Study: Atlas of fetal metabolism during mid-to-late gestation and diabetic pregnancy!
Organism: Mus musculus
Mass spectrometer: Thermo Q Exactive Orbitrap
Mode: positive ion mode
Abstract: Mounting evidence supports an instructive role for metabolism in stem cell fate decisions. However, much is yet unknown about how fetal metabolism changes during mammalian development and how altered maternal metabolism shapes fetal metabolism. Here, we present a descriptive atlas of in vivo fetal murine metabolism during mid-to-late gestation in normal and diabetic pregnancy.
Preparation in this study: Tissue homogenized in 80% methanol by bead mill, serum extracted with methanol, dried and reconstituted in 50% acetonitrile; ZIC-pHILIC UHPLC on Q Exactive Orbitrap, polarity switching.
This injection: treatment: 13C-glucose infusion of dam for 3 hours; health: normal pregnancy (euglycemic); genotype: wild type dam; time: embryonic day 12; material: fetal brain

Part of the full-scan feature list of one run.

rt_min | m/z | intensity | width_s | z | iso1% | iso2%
8.66 | 382.133 | 4.0e4 | 19 | - | - | -
8.66 | 413.027 | 3.4e4 | 16 | - | - | -
8.66 | 450.017 | 2.3e4 | 32 | - | - | -
8.66 | 921.106 | 2.3e4 | 13 | - | - | -
8.66 | 190.182 | 1.6e4 | 48 | - | - | -
8.66 | 129.066 | 1.5e4 | 57 | - | - | -
8.66 | 156.088 | 1.3e4 | 16 | - | - | -
8.72 | 569.054 | 1.4e5 | 22 | 1 | 21 | -
8.72 | 262.102 | 1.3e5 | 26 | 1 | 17 | -
8.72 | 635.098 | 1.3e5 | 10 | - | - | -
8.72 | 142.071 | 7.9e4 | 13 | - | - | -
8.72 | 142.007 | 7.4e4 | 16 | - | - | -
8.72 | 156.070 | 6.0e4 | 35 | - | - | -
8.72 | 156.128 | 4.8e4 | 13 | - | - | -
8.72 | 516.062 | 4.6e4 | 13 | - | - | -
8.72 | 142.031 | 4.2e4 | 22 | - | - | -
8.72 | 890.124 | 3.8e4 | 16 | - | - | -
8.72 | 315.184 | 2.4e4 | 16 | - | - | -
8.72 | 142.005 | 2.2e4 | 22 | - | - | -
8.72 | 469.104 | 2.1e4 | 13 | - | - | -
8.72 | 156.061 | 1.4e4 | 16 | - | - | -
8.77 | 280.262 | 1.0e5 | 19 | - | - | -
8.77 | 309.164 | 7.4e4 | 19 | 1 | 33 | -
8.77 | 710.072 | 7.0e4 | 16 | 1 | 26 | -
8.77 | 319.160 | 5.4e4 | 16 | - | - | -
8.77 | 156.055 | 5.0e4 | 41 | - | - | -
8.77 | 299.304 | 5.0e4 | 70 | - | - | -
8.77 | 284.294 | 4.8e4 | 22 | - | - | -
8.77 | 143.023 | 4.0e4 | 22 | - | - | -
8.77 | 382.199 | 3.6e4 | 44 | - | - | -
8.77 | 851.090 | 3.4e4 | 13 | - | - | -
8.77 | 261.119 | 3.2e4 | 45 | - | - | -
8.77 | 156.085 | 2.1e4 | 35 | - | - | -
8.77 | 262.025 | 2.0e4 | 13 | - | - | -
8.77 | 208.190 | 1.5e4 | 212 | - | - | -
8.77 | 312.131 | 1.5e4 | 19 | - | - | -
8.77 | 156.049 | 1.5e4 | 13 | - | - | -
8.77 | 116.107 | 1.5e4 | 32 | - | - | -
8.77 | 198.123 | 1.5e4 | 57 | - | - | -
8.77 | 347.073 | 1.0e4 | 13 | - | - | -
8.82 | 305.026 | 2.3e5 | 22 | - | - | -
8.82 | 565.082 | 2.3e5 | 16 | 1 | 12 | -
8.82 | 268.102 | 1.9e5 | 22 | 1 | 9 | -
8.82 | 446.045 | 1.3e5 | 16 | - | - | -
8.82 | 157.074 | 9.4e4 | 32 | - | - | -
8.82 | 349.053 | 9.4e4 | 22 | 1 | 26 | -
8.82 | 250.050 | 8.3e4 | 19 | - | - | -
8.82 | 220.003 | 8.2e4 | 26 | - | - | -
8.82 | 367.163 | 7.6e4 | 19 | - | - | -
8.82 | 706.101 | 7.4e4 | 13 | - | - | -
8.82 | 264.039 | 6.4e4 | 22 | - | - | -
8.82 | 221.076 | 5.6e4 | 32 | - | - | -
8.82 | 343.011 | 5.3e4 | 19 | - | - | -
8.82 | 327.007 | 5.0e4 | 29 | - | - | -
8.82 | 466.019 | 4.6e4 | 16 | - | - | -
8.82 | 146.165 | 4.5e4 | 16 | - | - | -
8.82 | 232.140 | 4.2e4 | 16 | - | - | -
8.82 | 494.131 | 3.8e4 | 19 | - | - | -
8.82 | 318.128 | 3.6e4 | 92 | - | - | -
8.82 | 246.048 | 3.2e4 | 16 | - | - | -
8.82 | 490.071 | 3.2e4 | 13 | - | - | -
8.82 | 263.123 | 2.4e4 | 13 | - | - | -
8.82 | 245.089 | 2.0e4 | 19 | - | - | -
8.82 | 375.095 | 1.9e4 | 16 | - | - | -
8.82 | 205.022 | 1.9e4 | 13 | - | - | -
8.82 | 207.124 | 1.9e4 | 142 | - | - | -
8.82 | 243.136 | 1.7e4 | 16 | - | - | -
8.88 | 223.074 | 4.9e4 | 22 | - | - | -
8.88 | 156.071 | 3.6e4 | 19 | - | - | -
8.88 | 185.990 | 2.8e4 | 16 | - | - | -
8.88 | 304.160 | 2.8e4 | 25 | - | - | -
8.88 | 179.982 | 2.7e4 | 32 | - | - | -
8.88 | 137.045 | 2.0e4 | 19 | - | - | -
8.88 | 228.061 | 1.8e4 | 16 | - | - | -
8.88 | 120.966 | 1.8e4 | 22 | - | - | -
8.88 | 136.097 | 1.6e4 | 29 | - | - | -
8.93 | 335.072 | 1.2e5 | 19 | 1 | 12 | -
8.93 | 205.034 | 6.4e4 | 29 | - | - | -
8.93 | 403.003 | 3.6e4 | 13 | - | - | -
8.93 | 186.160 | 3.6e4 | 25 | - | - | -
8.93 | 248.087 | 3.0e4 | 19 | - | - | -
8.93 | 465.077 | 2.9e4 | 13 | - | - | -
8.93 | 476.091 | 2.2e4 | 13 | - | - | -
8.93 | 283.966 | 2.1e4 | 26 | - | - | -
8.93 | 248.052 | 2.0e4 | 16 | - | - | -
8.93 | 380.157 | 1.4e4 | 22 | - | - | -
8.98 | 338.075 | 2.3e5 | 19 | - | - | -
8.98 | 88.112 | 4.4e4 | 25 | - | - | -
8.98 | 184.024 | 3.2e4 | 19 | - | - | -
8.98 | 214.014 | 1.6e4 | 29 | - | - | -
9.03 | 324.058 | 1.5e5 | 25 | 1 | 14 | -
9.03 | 205.081 | 1.1e5 | 19 | - | - | -
9.03 | 618.197 | 8.7e4 | 41 | - | - | -
9.03 | 588.085 | 8.1e4 | 16 | - | - | -
9.03 | 338.085 | 5.2e4 | 29 | - | - | -
9.03 | 233.112 | 4.8e4 | 16 | - | - | -
9.03 | 248.076 | 4.7e4 | 19 | - | - | -
9.03 | 402.055 | 4.6e4 | 22 | 1 | 38 | -
9.03 | 492.006 | 4.4e4 | 22 | - | - | -
9.03 | 125.071 | 3.7e4 | 354 | - | - | -
9.03 | 299.969 | 3.4e4 | 16 | - | - | -
9.03 | 261.984 | 3.3e4 | 19 | - | - | -
9.03 | 389.130 | 3.1e4 | 26 | - | - | -
9.03 | 379.935 | 3.1e4 | 16 | - | - | -
9.03 | 459.900 | 2.8e4 | 13 | - | - | -
9.03 | 324.128 | 2.4e4 | 13 | - | - | -
9.03 | 401.917 | 2.3e4 | 13 | - | - | -
9.03 | 190.118 | 2.3e4 | 13 | - | - | -
9.03 | 150.058 | 1.6e4 | 26 | - | - | -
9.03 | 177.054 | 1.6e4 | 41 | - | - | -
9.03 | 359.960 | 1.2e4 | 13 | - | - | -
9.09 | 383.114 | 1.3e5 | 16 | - | - | -
9.09 | 227.222 | 8.6e4 | 35 | - | - | -
9.09 | 617.821 | 7.7e4 | 38 | 2 | 73 | -
9.09 | 122.081 | 6.3e4 | 186 | - | - | -
9.09 | 266.086 | 4.1e4 | 19 | - | - | -
9.09 | 333.085 | 3.0e4 | 83 | - | - | -
9.09 | 265.138 | 2.9e4 | 16 | - | - | -
9.09 | 346.040 | 2.8e4 | 25 | - | - | -
9.09 | 545.043 | 2.5e4 | 13 | - | - | -
9.09 | 686.061 | 2.4e4 | 13 | - | - | -
9.09 | 212.067 | 2.3e4 | 60 | - | - | -
9.09 | 562.152 | 2.1e4 | 13 | - | - | -
9.09 | 706.654 | 1.8e4 | 26 | - | - | -
9.09 | 262.091 | 1.7e4 | 19 | - | - | -
9.09 | 310.096 | 1.7e4 | 38 | - | - | -
9.09 | 321.128 | 1.7e4 | 16 | - | - | -
9.09 | 166.086 | 1.7e4 | 89 | - | - | -
9.09 | 452.083 | 1.6e4 | 13 | - | - | -
9.09 | 218.124 | 1.6e4 | 22 | - | - | -
9.09 | 784.155 | 1.3e4 | 16 | - | - | -
9.09 | 190.071 | 1.3e4 | 19 | - | - | -
9.09 | 408.074 | 1.2e4 | 13 | - | - | -
9.09 | 216.122 | 9.8e3 | 19 | - | - | -
9.14 | 190.107 | 2.0e5 | 378 | - | - | -
9.14 | 198.076 | 1.4e5 | 19 | 1 | 18 | -
9.14 | 194.117 | 1.2e5 | 438 | - | - | -
9.14 | 618.072 | 1.1e5 | 48 | - | - | -
9.14 | 243.026 | 9.3e4 | 26 | - | - | -
9.14 | 278.063 | 8.9e4 | 26 | 1 | 30 | 25
9.14 | 219.026 | 6.9e4 | 16 | - | - | -
9.14 | 215.102 | 5.4e4 | 22 | - | - | -
9.14 | 706.081 | 5.0e4 | 32 | - | - | -
9.14 | 212.015 | 4.9e4 | 29 | - | - | -
9.14 | 152.070 | 4.7e4 | 19 | - | - | -
9.14 | 705.937 | 4.5e4 | 26 | - | - | -
9.14 | 414.883 | 4.3e4 | 22 | - | - | -
9.14 | 469.048 | 4.1e4 | 19 | - | - | -
9.14 | 288.032 | 4.0e4 | 16 | - | - | -
9.14 | 257.148 | 4.0e4 | 494 | - | - | -
9.14 | 184.089 | 4.0e4 | 38 | - | - | -
9.14 | 184.103 | 3.8e4 | 22 | - | - | -
9.14 | 293.144 | 3.6e4 | 16 | - | - | -
9.14 | 132.102 | 3.5e4 | 201 | - | - | -
9.14 | 256.927 | 3.3e4 | 22 | - | - | -
9.14 | 618.448 | 3.3e4 | 41 | - | - | -
9.14 | 332.052 | 3.2e4 | 29 | - | - | -
9.14 | 706.367 | 3.1e4 | 54 | - | - | -
9.14 | 310.086 | 2.5e4 | 86 | - | - | -
9.14 | 358.875 | 2.5e4 | 16 | - | - | -
9.14 | 249.046 | 2.3e4 | 22 | - | - | -
9.14 | 220.057 | 2.3e4 | 13 | - | - | -
9.14 | 353.919 | 2.3e4 | 16 | - | - | -
9.14 | 398.993 | 2.3e4 | 22 | - | - | -
9.14 | 338.901 | 2.2e4 | 16 | - | - | -
9.14 | 279.685 | 2.2e4 | 26 | - | - | -
9.14 | 112.051 | 2.1e4 | 26 | - | - | -
9.14 | 496.969 | 2.0e4 | 16 | - | - | -
9.14 | 283.076 | 1.9e4 | 22 | - | - | -
9.14 | 706.510 | 1.7e4 | 38 | - | - | -
9.14 | 95.061 | 1.5e4 | 427 | - | - | -
9.14 | 139.050 | 1.4e4 | 512 | - | - | -
9.14 | 212.032 | 1.4e4 | 19 | - | - | -
9.14 | 104.059 | 1.2e4 | 44 | - | - | -
9.14 | 171.120 | 9.9e3 | 32 | - | - | -
9.14 | 279.100 | 9.8e3 | 35 | - | - | -
9.14 | 92.071 | 9.5e3 | 19 | - | - | -
9.19 | 261.036 | 1.8e5 | 19 | 1 | 28 | 16
9.19 | 283.018 | 1.0e5 | 22 | 1 | 24 | 17
9.19 | 282.100 | 6.8e4 | 32 | - | - | -
9.19 | 247.103 | 6.2e4 | 19 | - | - | -
9.19 | 212.074 | 6.1e4 | 32 | - | - | -
9.19 | 264.046 | 5.3e4 | 25 | - | - | -
9.19 | 228.122 | 4.8e4 | 86 | - | - | -
9.19 | 267.056 | 4.0e4 | 22 | - | - | -
9.19 | 380.111 | 3.6e4 | 16 | - | - | -
9.19 | 278.909 | 3.1e4 | 19 | - | - | -
9.19 | 176.961 | 2.9e4 | 29 | - | - | -
9.19 | 266.049 | 2.9e4 | 19 | - | - | -
9.19 | 244.029 | 2.8e4 | 22 | - | - | -
9.19 | 286.028 | 2.7e4 | 19 | - | - | -
9.19 | 289.038 | 2.7e4 | 19 | - | - | -
9.19 | 246.036 | 2.4e4 | 22 | - | - | -
9.19 | 290.170 | 2.2e4 | 16 | - | - | -
9.19 | 284.083 | 2.2e4 | 19 | - | - | -
9.19 | 281.073 | 2.1e4 | 19 | - | - | -
9.19 | 244.117 | 2.0e4 | 165 | - | - | -
9.19 | 276.046 | 1.9e4 | 13 | - | - | -
9.19 | 245.032 | 1.9e4 | 22 | - | - | -
9.19 | 436.864 | 1.7e4 | 16 | - | - | -
